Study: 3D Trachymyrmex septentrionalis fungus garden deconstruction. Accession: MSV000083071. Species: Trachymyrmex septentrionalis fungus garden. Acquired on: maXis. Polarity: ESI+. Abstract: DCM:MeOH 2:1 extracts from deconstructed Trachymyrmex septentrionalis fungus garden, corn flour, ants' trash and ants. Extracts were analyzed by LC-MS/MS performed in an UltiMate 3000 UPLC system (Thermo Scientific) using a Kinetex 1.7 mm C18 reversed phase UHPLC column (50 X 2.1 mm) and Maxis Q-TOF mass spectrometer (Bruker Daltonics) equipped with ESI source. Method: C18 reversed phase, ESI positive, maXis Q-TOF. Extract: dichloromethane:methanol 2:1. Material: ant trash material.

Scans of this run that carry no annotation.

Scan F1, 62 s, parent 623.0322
mz,intensity
289.943,58
331.954,98
351.958,58
393.971,222
413.978,125
415.971,111
455.986,173
457.984,60
475.992,212
477.991,306
540.007,891
541.008,124
558.017,300
623.031,999

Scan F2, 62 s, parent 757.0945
mz,intensity
136.040,38
136.071,160
375.030,34
379.131,51
386.896,37
430.109,42
482.033,38
489.935,45
548.119,42
622.031,46
641.917,38
644.012,999
645.022,179
646.033,37

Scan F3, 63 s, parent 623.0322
mz,intensity
289.945,76
331.953,115
351.961,97
393.970,248
413.976,151
415.972,151
455.989,217
457.983,78
475.993,243
477.989,373
540.006,999
541.010,111
558.017,327
623.032,920

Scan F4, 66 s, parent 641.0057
mz,intensity
191.067,43
327.910,39
337.208,41
402.032,47
435.975,42
455.989,81
457.871,39
504.718,41
582.009,46
601.945,38
602.028,999
603.017,265
622.029,42
640.998,50

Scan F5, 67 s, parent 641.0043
mz,intensity
248.972,41
263.949,39
287.029,39
332.927,39
425.000,49
455.985,70
519.990,58
538.039,53
539.986,91
541.022,46
602.026,999
602.957,46
603.025,326
637.976,69

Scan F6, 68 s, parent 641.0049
mz,intensity
188.894,34
290.999,39
415.954,40
488.091,34
538.003,39
540.001,42
552.133,37
582.020,69
602.021,999
603.029,107
603.078,38
604.018,61
637.965,45
641.007,132

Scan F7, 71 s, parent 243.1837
mz,intensity
98.061,75
101.024,61
102.092,339
115.043,54
121.105,75
123.115,51
130.068,91
145.050,365
193.144,140
197.139,50
200.001,63
202.108,999
233.047,60
234.059,61

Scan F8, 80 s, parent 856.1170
mz,intensity
235.094,999
236.099,106
238.058,62
307.151,65
309.170,62
338.076,69
393.780,58
413.053,72
423.002,57
460.408,65
474.904,72
474.976,62
622.017,76
644.017,280

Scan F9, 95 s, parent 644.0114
mz,intensity
286.222,55
290.032,56
340.040,66
373.955,61
437.962,65
455.979,55
538.011,59
562.009,74
582.028,137
602.027,513
603.020,137
604.012,71
619.983,79
644.016,999

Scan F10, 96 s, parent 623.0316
mz,intensity
289.943,86
331.953,118
351.960,85
393.970,236
413.977,156
415.973,150
455.988,219
457.984,81
475.994,233
477.990,390
540.006,999
541.007,119
558.017,359
623.032,894

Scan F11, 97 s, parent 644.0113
mz,intensity
257.023,76
290.929,76
314.054,63
393.937,64
415.970,71
518.001,67
542.004,73
557.977,73
582.010,136
602.030,323
603.030,154
622.040,95
640.994,72
644.009,999

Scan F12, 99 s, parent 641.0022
mz,intensity
314.947,40
377.099,40
476.005,48
521.087,42
521.985,44
539.993,105
542.023,44
582.017,55
602.022,999
602.363,50
603.013,134
604.037,55
619.950,43
641.009,111

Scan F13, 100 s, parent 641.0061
mz,intensity
124.000,38
222.898,48
288.933,43
500.003,53
518.013,66
519.998,41
538.006,54
540.012,72
582.017,80
602.023,999
603.029,137
604.023,38
622.040,54
641.004,217

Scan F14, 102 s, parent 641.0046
mz,intensity
252.017,43
303.125,46
382.042,55
540.009,75
601.911,60
601.944,74
602.023,999
603.028,231
604.052,51
605.036,59
623.041,51
631.000,55
638.975,70
641.004,157

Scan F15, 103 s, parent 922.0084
mz,intensity
208.058,57
253.050,55
297.129,58
301.112,53
321.929,54
379.138,196
393.061,69
413.493,53
442.994,59
622.037,64
731.905,56
794.378,59
916.870,75
922.011,999

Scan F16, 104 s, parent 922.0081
mz,intensity
298.358,52
379.132,113
422.048,53
439.102,45
449.364,47
454.530,49
474.159,45
481.355,53
622.017,61
644.015,44
677.971,49
766.039,49
789.994,66
922.008,999

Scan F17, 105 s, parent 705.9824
mz,intensity
237.030,55
373.963,55
410.849,52
518.015,90
540.003,52
602.026,403
617.950,48
622.026,82
631.851,48
639.984,52
644.009,999
645.022,186
685.961,109
705.989,373

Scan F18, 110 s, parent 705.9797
mz,intensity
387.127,55
395.107,56
475.105,58
535.739,58
561.997,64
582.012,185
602.025,523
603.029,77
622.017,76
644.012,999
645.021,113
657.995,64
685.974,194
705.974,410

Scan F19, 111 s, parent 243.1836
mz,intensity
102.094,999
114.080,44
121.109,45
123.117,223
124.117,49
128.109,202
153.023,44
176.156,42
181.154,49
184.163,66
202.101,48
203.110,57
207.044,45
217.038,54

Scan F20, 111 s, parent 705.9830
mz,intensity
181.027,69
348.019,66
379.126,65
393.967,68
470.529,90
522.798,72
582.016,242
602.020,347
622.030,142
643.949,176
644.009,999
645.010,197
685.968,251
705.985,744

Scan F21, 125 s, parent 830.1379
mz,intensity
179.056,43
179.105,131
209.116,999
210.119,102
211.088,52
211.123,67
374.119,63
573.971,52
602.026,63
644.004,71
645.026,55
654.517,46
749.020,53

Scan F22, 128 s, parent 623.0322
mz,intensity
289.944,72
331.954,95
351.960,81
393.970,204
413.975,129
415.973,125
455.988,176
457.983,58
475.993,205
477.989,358
540.006,999
541.009,116
558.017,305
623.031,986

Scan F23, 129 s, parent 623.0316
mz,intensity
289.944,61
331.954,106
351.960,87
393.971,218
413.976,143
415.972,143
455.987,194
457.983,74
475.995,233
477.990,394
540.007,999
541.010,105
558.017,329
623.033,996

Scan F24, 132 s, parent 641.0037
mz,intensity
229.069,68
256.064,65
301.144,60
313.041,64
340.241,73
415.985,61
540.014,82
541.004,83
541.990,67
562.013,80
582.030,67
602.022,999
603.021,196
641.000,209

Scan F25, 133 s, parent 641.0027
mz,intensity
160.088,52
348.044,55
357.220,46
432.974,47
518.025,50
540.009,104
562.011,46
582.028,85
595.960,46
602.023,999
603.033,146
622.021,58
637.988,56
640.996,135

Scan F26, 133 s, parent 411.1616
mz,intensity
137.135,60
160.020,54
176.050,59
180.980,53
185.045,75
203.051,64
249.108,141
250.109,60
251.107,51
262.115,49
279.074,60
292.927,68
349.077,51
411.164,999

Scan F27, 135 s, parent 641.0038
mz,intensity
234.075,57
378.081,51
416.960,55
435.992,53
444.088,48
455.993,62
538.015,49
540.010,88
582.026,55
599.826,62
602.025,999
603.011,78
637.972,54
640.996,270

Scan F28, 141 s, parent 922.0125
mz,intensity
142.954,39
166.051,33
174.925,47
263.099,37
295.048,34
296.048,36
299.148,38
301.074,999
302.084,104
303.069,124
323.112,33
439.950,32
622.010,44
922.014,685

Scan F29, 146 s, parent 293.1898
mz,intensity
123.118,81
143.093,119
145.053,159
174.050,65
193.138,72
202.106,999
203.110,99
206.074,71
207.029,81
227.145,148
245.150,371
268.084,70
284.179,69
291.158,180

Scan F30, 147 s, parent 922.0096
mz,intensity
226.033,38
301.073,999
302.077,123
303.079,54
320.084,32
359.125,28
413.111,27
455.123,30
493.125,30
522.113,33
644.022,52
678.984,26
713.964,30
922.011,705

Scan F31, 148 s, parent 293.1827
mz,intensity
99.047,168
102.093,107
123.120,130
143.097,87
145.052,283
162.076,93
169.098,82
202.108,999
203.114,298
227.143,106
228.120,90
245.153,161
246.124,114
250.109,189

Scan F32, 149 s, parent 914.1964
mz,intensity
280.087,22
291.156,189
292.162,23
293.173,999
294.177,140
295.179,41
296.049,30
525.192,28
622.045,27
643.934,21
644.009,331
645.014,46

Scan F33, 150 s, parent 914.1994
mz,intensity
291.156,50
292.163,24
293.174,999
294.174,111
295.181,22
301.075,45
309.174,21
644.011,203
645.028,29

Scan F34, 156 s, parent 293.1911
mz,intensity
102.093,268
123.118,216
124.123,42
128.105,26
145.050,190
193.139,38
202.108,999
203.111,75
228.124,58
284.179,22

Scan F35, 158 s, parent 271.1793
mz,intensity
123.078,71
123.119,295
145.050,181
147.047,57
155.111,67
171.125,113
181.105,78
196.101,52
202.108,999
203.115,117
228.128,91
237.100,53
258.171,305
259.175,71

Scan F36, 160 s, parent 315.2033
mz,intensity
102.094,494
123.120,283
145.047,193
158.119,61
189.077,142
202.106,999
203.110,55
228.113,58
246.133,505
260.064,204
261.073,61
272.150,63
302.198,163
313.140,58

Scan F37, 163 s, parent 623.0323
mz,intensity
289.942,74
331.954,121
351.959,91
393.970,247
413.977,148
415.972,155
455.987,235
457.982,61
475.993,217
477.989,401
540.006,999
541.008,138
558.017,357
623.032,947

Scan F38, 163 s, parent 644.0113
mz,intensity
96.087,77
138.069,94
191.082,68
239.251,71
307.165,74
379.081,75
393.153,70
455.991,75
540.019,98
582.007,89
602.019,999
603.035,146
637.982,110
644.010,658

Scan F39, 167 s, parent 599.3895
mz,intensity
123.115,130
159.068,145
184.170,999
185.168,153
202.108,277
216.124,932
217.130,188
227.142,71
245.155,120
285.181,240
298.201,290
302.196,83
385.270,105
599.393,362

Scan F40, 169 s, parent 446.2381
mz,intensity
102.094,999
123.118,822
128.104,97
145.048,392
177.018,79
184.169,81
185.102,86
213.119,67
217.067,57
256.077,63
262.103,57
315.966,74
404.204,176
446.240,641

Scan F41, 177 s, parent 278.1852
mz,intensity
99.046,187
102.093,82
115.041,117
123.116,219
140.144,106
145.048,187
159.067,78
171.128,90
202.108,999
216.124,446
228.128,99
233.133,129
236.057,89
258.170,481

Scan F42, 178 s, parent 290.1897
mz,intensity
101.028,41
102.093,260
123.118,367
133.105,62
143.099,47
145.051,266
147.055,36
162.077,55
179.033,77
202.108,999
203.116,93
227.139,64
228.123,57
245.147,64

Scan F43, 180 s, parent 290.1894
mz,intensity
99.044,53
102.093,189
121.102,36
123.119,227
133.100,41
145.051,290
179.033,58
185.136,36
202.108,999
203.109,132
227.148,40
228.127,97
245.152,43
271.081,44

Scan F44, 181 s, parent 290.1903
mz,intensity
99.043,31
102.092,128
121.103,33
123.118,313
128.111,33
143.102,36
145.051,344
162.074,42
202.109,999
203.114,107
227.137,47
228.134,32
245.155,34
284.187,38

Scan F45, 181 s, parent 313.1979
mz,intensity
95.050,56
102.091,103
105.075,56
110.060,73
120.082,290
165.018,66
220.106,76
260.058,155
266.080,117
267.111,56
295.195,62
296.190,95
311.182,196
313.198,999

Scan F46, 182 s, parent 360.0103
mz,intensity
181.090,825
185.099,992
186.104,783
190.071,524
201.131,692
202.107,999
216.037,517
216.125,594
218.058,545
245.187,678
247.128,685
333.137,608
334.169,657
337.202,643

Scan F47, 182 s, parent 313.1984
mz,intensity
120.081,148
165.017,39
207.050,73
230.041,39
231.104,47
249.083,53
260.063,63
266.080,98
267.114,57
295.187,85
297.037,60
311.145,56
311.181,208
313.200,999

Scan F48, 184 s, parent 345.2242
mz,intensity
123.121,28
127.115,25
145.051,74
151.040,31
157.078,25
171.095,26
202.107,37
214.095,58
216.078,83
227.142,27
243.099,27
285.098,104
288.090,42
345.223,999

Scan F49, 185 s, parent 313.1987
mz,intensity
102.095,56
111.045,45
121.100,42
154.017,54
171.059,45
206.116,46
229.208,44
231.146,54
243.092,41
244.061,63
267.119,55
296.039,82
311.182,999
313.197,581

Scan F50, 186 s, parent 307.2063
mz,intensity
99.048,48
101.026,46
102.093,44
115.042,77
116.109,429
123.118,384
142.123,44
145.051,207
159.065,214
200.145,45
202.108,999
203.113,92
216.122,473
228.124,75

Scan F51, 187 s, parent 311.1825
mz,intensity
102.098,33
110.074,36
123.120,35
163.111,36
177.099,48
211.098,36
254.152,39
267.113,65
283.073,108
293.167,83
294.078,42
296.037,46
309.166,91
311.181,999

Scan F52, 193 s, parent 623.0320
mz,intensity
289.941,53
331.954,99
351.959,76
393.970,185
413.977,111
415.971,127
455.988,170
457.984,53
475.994,208
477.991,352
540.006,864
541.010,116
558.017,316
623.032,999

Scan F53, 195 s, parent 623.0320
mz,intensity
289.942,54
331.953,109
351.960,87
393.969,204
413.976,138
415.971,121
455.986,180
457.986,60
475.993,223
477.989,346
540.005,954
541.008,116
558.015,339
623.032,999

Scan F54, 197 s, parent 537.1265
mz,intensity
119.086,72
185.116,52
241.069,52
258.075,733
259.078,107
280.060,999
281.060,184
283.151,97
296.024,59
309.166,68
311.180,58
332.045,132
333.044,138
350.050,194

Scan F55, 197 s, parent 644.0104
mz,intensity
258.069,92
311.186,85
385.130,100
446.009,74
465.240,114
582.025,76
583.290,128
593.339,85
602.032,468
622.018,96
641.297,999
641.378,125
642.312,274
644.004,358

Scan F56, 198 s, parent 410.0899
mz,intensity
178.050,162
213.055,309
241.048,99
245.027,195
270.022,384
271.009,168
271.041,272
273.021,611
274.025,122
275.037,114
289.015,245
299.038,126
360.054,999
361.056,171

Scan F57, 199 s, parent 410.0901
mz,intensity
213.056,272
214.058,124
234.112,95
245.028,269
270.021,430
271.013,164
271.044,333
273.022,705
275.039,119
289.018,262
303.031,128
332.055,130
360.052,999
361.057,219

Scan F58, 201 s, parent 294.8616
mz,intensity
145.052,21
202.107,70
216.123,23
236.056,599
237.060,117
293.126,999

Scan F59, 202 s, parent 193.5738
mz,intensity
135.042,667
137.060,504
145.031,362
145.053,349
145.107,256
146.060,433
154.036,716
157.018,323
158.069,310
164.055,367
173.060,875
182.064,999
189.110,318
191.071,393

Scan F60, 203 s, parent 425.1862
mz,intensity
123.119,27
184.135,22
202.108,75
235.143,20
262.085,63
271.090,125
271.144,36
282.098,28
290.118,999
291.119,75
299.123,699
300.125,55
301.116,21
425.186,291
